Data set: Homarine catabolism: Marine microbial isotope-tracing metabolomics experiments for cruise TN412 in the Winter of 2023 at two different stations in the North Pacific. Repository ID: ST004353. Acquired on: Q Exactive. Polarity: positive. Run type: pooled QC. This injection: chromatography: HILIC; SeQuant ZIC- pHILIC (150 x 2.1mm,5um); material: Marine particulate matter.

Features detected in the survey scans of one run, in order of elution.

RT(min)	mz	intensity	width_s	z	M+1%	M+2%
8.95	105.045	3.8e4	49	-	-	-
8.95	168.066	3.4e4	15	-	-	-
8.97	163.110	7.8e4	14	-	-	-
8.97	213.124	4.0e4	63	-	-	-
8.98	354.099	4.7e4	48	-	-	-
9.00	318.112	3.6e4	65	-	-	-
9.00	162.985	3.2e4	53	-	-	-
9.01	285.145	3.7e5	14	-	-	-
9.01	385.127	3.5e4	6	-	-	-
9.01	245.150	3.4e4	10	-	-	-
9.03	190.013	1.4e5	12	-	-	-
9.03	175.036	1.1e5	13	-	-	-
9.03	257.267	4.0e4	15	-	-	-
9.03	159.065	3.6e4	23	-	-	-
9.03	274.910	3.3e4	10	-	-	-
9.03	215.065	3.3e4	15	-	-	-
9.05	153.054	3.5e5	12	1	9	-
9.05	144.102	2.8e5	13	-	-	-
9.05	198.080	1.2e5	14	-	-	-
9.05	135.030	1.1e5	12	-	-	-
9.05	255.120	7.9e4	11	-	-	-
9.05	197.115	7.5e4	11	-	-	-
9.05	97.089	4.4e4	19	-	-	-
9.05	222.953	4.2e4	19	-	-	-
9.05	121.973	3.4e4	29	-	-	-
9.06	325.088	8.5e4	11	-	-	-
9.06	244.935	8.2e4	39	1	23	-
9.06	110.035	4.8e4	10	-	-	-
9.08	259.148	3.8e4	32	-	-	-
9.08	121.958	3.4e4	31	-	-	-
9.09	237.146	1.3e5	14	-	-	-
9.09	292.908	8.8e4	38	-	-	-
9.09	91.051	4.0e4	6	-	-	-
9.09	206.025	3.5e4	38	-	-	-
9.09	112.421	3.5e4	52	-	-	-
9.11	168.069	2.6e5	14	-	-	-
9.11	124.004	5.2e4	25	-	-	-
9.11	178.963	4.8e4	24	-	-	-
9.11	225.021	3.5e4	22	-	-	-
9.12	294.203	3.8e4	6	-	-	-
9.14	238.154	1.2e5	14	-	-	-
9.14	313.143	4.0e4	32	-	-	-
9.14	159.077	3.4e4	9	-	-	-
9.14	100.051	3.3e4	20	-	-	-
9.15	113.110	1.4e5	14	-	-	-
9.15	189.124	5.8e4	11	-	-	-
9.15	122.032	5.4e4	7	-	-	-
9.15	135.102	3.8e4	22	-	-	-
9.15	256.059	3.4e4	9	-	-	-
9.15	163.076	3.4e4	60	-	-	-
9.17	140.054	4.9e4	11	-	-	-
9.17	155.982	4.8e4	37	-	-	-
9.17	105.045	3.6e4	39	-	-	-
9.18	161.100	3.1e5	13	-	-	-
9.18	147.048	3.0e5	10	-	-	-
9.18	309.041	2.9e5	86	-	-	-
9.18	123.067	1.2e5	6	-	-	-
9.18	213.094	9.0e4	19	-	-	-
9.18	260.113	8.7e4	11	-	-	-
9.18	324.077	8.1e4	7	-	-	-
9.18	100.113	7.6e4	81	-	-	-
9.18	193.134	7.5e4	15	-	-	-
9.18	126.066	7.3e4	11	-	-	-
9.18	336.326	6.6e4	27	-	-	-
9.18	338.056	5.9e4	14	-	-	-
9.18	171.077	5.5e4	6	-	-	-
9.18	297.049	5.5e4	20	-	-	-
9.18	149.082	5.5e4	9	-	-	-
9.18	123.757	5.5e4	6	-	-	-
9.18	182.032	5.3e4	24	-	-	-
9.18	103.051	5.3e4	7	-	-	-
9.18	96.056	4.7e4	17	-	-	-
9.18	197.009	4.0e4	39	-	-	-
9.18	85.040	3.6e4	13	-	-	-
9.18	102.128	3.6e4	15	-	-	-
9.20	122.007	2.7e5	52	-	-	-
9.20	275.091	8.7e4	50	-	-	-
9.20	257.153	5.0e4	18	-	-	-
9.20	284.927	4.9e4	39	-	-	-
9.20	237.987	4.2e4	27	-	-	-
9.20	329.280	3.3e4	31	-	-	-
9.21	278.093	1.0e5	10	-	-	-
9.21	272.134	8.6e4	13	-	-	-
9.21	219.990	5.3e4	34	-	-	-
9.21	220.920	4.2e4	16	-	-	-
9.21	146.093	3.3e4	16	-	-	-
9.23	488.178	8.5e4	9	-	-	-
9.23	138.055	8.4e4	15	-	-	-
9.23	166.072	4.7e4	19	-	-	-
9.24	113.109	1.1e5	4	-	-	-
9.24	91.030	6.9e4	40	-	-	-
9.24	129.103	3.6e4	39	-	-	-
9.28	222.134	4.1e4	16	-	-	-
9.28	220.041	3.9e4	8	-	-	-
9.28	322.188	3.7e4	15	-	-	-
9.28	252.144	3.5e4	10	-	-	-
9.28	223.987	3.2e4	13	-	-	-
9.29	143.049	1.1e5	57	-	-	-
9.29	84.081	4.4e4	16	-	-	-
9.29	255.108	3.7e4	9	-	-	-
